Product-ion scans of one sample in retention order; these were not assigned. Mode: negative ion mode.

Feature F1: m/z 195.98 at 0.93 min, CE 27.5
[72.00,3]
[78.99,5]
[134.01,7]
[135.04,36]
[151.98,57]
[176.98,3]
[178.95,100]

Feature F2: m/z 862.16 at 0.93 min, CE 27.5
[341.11,8]
[383.25,4]
[424.77,3]
[442.96,4]
[502.96,33]
[545.33,4]
[587.07,13]
[605.02,7]
[647.11,4]
[664.68,12]
[665.33,100]

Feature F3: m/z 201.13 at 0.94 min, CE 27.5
[156.01,100]

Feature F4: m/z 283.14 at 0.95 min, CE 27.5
[150.93,100]
[151.92,5]

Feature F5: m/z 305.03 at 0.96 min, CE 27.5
[110.93,100]

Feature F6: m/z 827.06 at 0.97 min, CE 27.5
[323.05,67]
[340.92,15]
[424.87,5]
[442.95,4]
[502.96,54]
[545.22,27]
[586.99,37]
[604.36,7]
[605.01,18]
[664.99,100]
[707.26,23]
[749.11,37]
[766.93,21]
[809.05,4]

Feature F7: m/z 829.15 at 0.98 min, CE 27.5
[323.01,32]
[324.10,11]
[340.94,16]
[424.97,3]
[502.99,46]
[504.11,16]
[545.10,13]
[546.21,5]
[586.97,21]
[588.12,12]
[604.93,27]
[606.03,12]
[665.00,100]
[666.14,44]
[707.26,7]
[708.30,6]
[749.17,11]
[750.19,11]
[766.93,8]
[767.87,8]
[809.07,3]

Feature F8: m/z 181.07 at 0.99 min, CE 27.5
[122.04,5]
[136.89,6]
[137.95,68]
[138.95,3]
[180.98,100]

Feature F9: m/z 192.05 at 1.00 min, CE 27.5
[148.03,100]

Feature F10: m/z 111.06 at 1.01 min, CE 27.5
[110.89,100]

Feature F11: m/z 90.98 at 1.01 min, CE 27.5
[58.90,7]
[70.95,11]
[88.96,5]
[90.98,100]

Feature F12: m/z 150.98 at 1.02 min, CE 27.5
[50.22,21]
[100.04,26]
[136.06,1]
[150.96,100]

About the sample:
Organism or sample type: Rattus norvegicus
Acquired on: Thermo Q Exactive Orbitrap
Study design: Study of cerebral metabolite pools in rat brain after acute cocaine injection and after withdrawal following repeated cocaine, compared with controls.
Preparation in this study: Brain hemisphere flash frozen in liquid nitrogen; reversed phase ACE Excel 2 C18-PFP column (100 x 2.1 mm, 2 um); Thermo Q Exactive Orbitrap, positive and negative modes.
Run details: material: brain tissue; method: negative mode, reversed phase C18-PFP; chromatography: Reversed phase; ACE Excel 2 C18-PFP (100 x 2.1mm, 2um)
Dataset: Cocaine administration and withdrawal
Accession: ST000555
